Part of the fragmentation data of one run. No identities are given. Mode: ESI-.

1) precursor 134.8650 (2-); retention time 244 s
Very strong (above 60% of base peak): m/z 134.8655
Weak (below 5%): m/z 150.5814 114.2011 91.6350 91.6324

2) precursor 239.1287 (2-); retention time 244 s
Very strong (above 60% of base peak): m/z 223.0285
Strong (25-60%): m/z 195.1392
Medium (5-25%): m/z 154.0637 91.0220
Weak (below 5%): m/z 167.1444

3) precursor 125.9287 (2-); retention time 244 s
Very strong (above 60% of base peak): m/z 125.8998
Medium (5-25%): m/z 125.9289

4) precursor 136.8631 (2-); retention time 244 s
Very strong (above 60% of base peak): m/z 136.8629
Weak (below 5%): m/z 143.9856 125.1673 98.6376 91.6339 90.2602 79.9572 68.4111 68.3107 61.8677 61.5100 59.7528 55.4122 50.3437

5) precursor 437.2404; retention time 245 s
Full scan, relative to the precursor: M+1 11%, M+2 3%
Very strong (above 60% of base peak): m/z 61.9879

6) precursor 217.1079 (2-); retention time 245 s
Very strong (above 60% of base peak): m/z 131.0350
Strong (25-60%): m/z 217.1082 137.0246 116.9345
Medium (5-25%): m/z 125.9000 114.9363 87.0450
Weak (below 5%): m/z 221.9659 207.3192 188.2040 159.0667 145.0754

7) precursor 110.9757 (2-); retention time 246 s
Very strong (above 60% of base peak): m/z 110.9758
Medium (5-25%): m/z 79.9571
Weak (below 5%): m/z 95.9523 80.9649

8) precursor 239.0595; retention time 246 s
Very strong (above 60% of base peak): m/z 223.0285 195.1392
Strong (25-60%): m/z 154.0637
Medium (5-25%): m/z 167.1442 91.0220
Weak (below 5%): m/z 101.0607

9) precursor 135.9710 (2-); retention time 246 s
Very strong (above 60% of base peak): m/z 135.9711
Medium (5-25%): m/z 80.9649
Weak (below 5%): m/z 131.1399 109.9421 105.9605

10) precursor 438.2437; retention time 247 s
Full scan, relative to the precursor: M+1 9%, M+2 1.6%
Very strong (above 60% of base peak): m/z 61.9879

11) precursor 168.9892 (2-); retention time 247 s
Very strong (above 60% of base peak): m/z 168.9896 125.0972
Strong (25-60%): m/z 134.8651
Medium (5-25%): m/z 188.9056 179.0502 158.0723 142.4922 132.8680 129.8135 121.0472 99.7318 91.6329 75.6353 53.6182

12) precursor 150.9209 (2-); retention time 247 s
Very strong (above 60% of base peak): m/z 150.9211 120.9232 61.9878
Medium (5-25%): m/z 104.9281
Weak (below 5%): m/z 93.0345

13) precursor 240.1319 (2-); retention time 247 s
Very strong (above 60% of base peak): m/z 224.0280 196.1426
Medium (5-25%): m/z 195.1388 155.0671 154.0638
Weak (below 5%): m/z 223.0288 168.1480 91.0221

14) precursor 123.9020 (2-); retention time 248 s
Very strong (above 60% of base peak): m/z 123.9021

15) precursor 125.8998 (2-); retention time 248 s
Very strong (above 60% of base peak): m/z 125.8999
Medium (5-25%): m/z 125.9289

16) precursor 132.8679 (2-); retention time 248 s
Very strong (above 60% of base peak): m/z 132.8680
Weak (below 5%): m/z 154.3059

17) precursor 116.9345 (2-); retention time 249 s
Very strong (above 60% of base peak): m/z 116.9345
Medium (5-25%): m/z 99.9258
Weak (below 5%): m/z 73.0292

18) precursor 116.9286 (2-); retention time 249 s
Very strong (above 60% of base peak): m/z 116.9287
Medium (5-25%): m/z 99.9259

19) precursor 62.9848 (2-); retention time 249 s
Very strong (above 60% of base peak): m/z 62.9849
Strong (25-60%): m/z 62.9921

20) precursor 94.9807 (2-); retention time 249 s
Very strong (above 60% of base peak): m/z 94.9808
Strong (25-60%): m/z 79.9571
Weak (below 5%): m/z 107.7113 96.5974 91.6345 91.6316 75.4571 68.3741 61.6439 61.5372 52.6166

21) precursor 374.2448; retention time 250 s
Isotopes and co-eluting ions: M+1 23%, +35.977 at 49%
Very strong (above 60% of base peak): m/z 374.2451
Weak (below 5%): m/z 317.1678 273.8915 225.1204 159.0280 123.8638

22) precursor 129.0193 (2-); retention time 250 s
Very strong (above 60% of base peak): m/z 85.0293
Medium (5-25%): m/z 129.0196 115.3825 113.9887 94.7616 91.6325 87.0589 80.4943 72.3099 71.4153 68.4739 65.0888 54.2738 51.7171

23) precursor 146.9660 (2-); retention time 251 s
Very strong (above 60% of base peak): m/z 61.9879

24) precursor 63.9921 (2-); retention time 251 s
Very strong (above 60% of base peak): m/z 63.9921

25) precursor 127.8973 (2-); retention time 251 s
Very strong (above 60% of base peak): m/z 127.8974
Weak (below 5%): m/z 143.2929 131.0461 123.5979 115.0735 104.1471 93.8350 85.2654 82.0658 80.6107 77.5038 71.7291 51.3186

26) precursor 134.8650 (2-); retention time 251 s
Very strong (above 60% of base peak): m/z 134.8655
Weak (below 5%): m/z 91.6338

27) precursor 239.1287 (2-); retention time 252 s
Very strong (above 60% of base peak): m/z 223.0285
Strong (25-60%): m/z 195.1392
Medium (5-25%): m/z 167.1444 154.0635
Weak (below 5%): m/z 236.3878 218.5592 199.3675 125.1329 91.0218

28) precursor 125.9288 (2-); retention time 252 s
Very strong (above 60% of base peak): m/z 125.9289
Medium (5-25%): m/z 71.4328

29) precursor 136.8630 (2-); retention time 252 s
Very strong (above 60% of base peak): m/z 136.8630
Weak (below 5%): m/z 151.5994 148.9381 122.1018 103.6501 94.5771 93.0345 91.6323 79.9572 60.5960 59.7343 59.0426 54.6103

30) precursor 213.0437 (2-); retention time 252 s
Very strong (above 60% of base peak): m/z 213.0441 114.9363
Strong (25-60%): m/z 150.9212 123.9021 96.9601

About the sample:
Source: Mus musculus
MS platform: Thermo Exactive Plus Orbitrap
Run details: genotype: wild type; time: 9 h; method: HILIC, negative mode; treatment: LPS; material: bone marrow-derived macrophages; chromatography: HILIC; XBridge BEH Amide (150 x 2.1mm, 2.5um)
Title: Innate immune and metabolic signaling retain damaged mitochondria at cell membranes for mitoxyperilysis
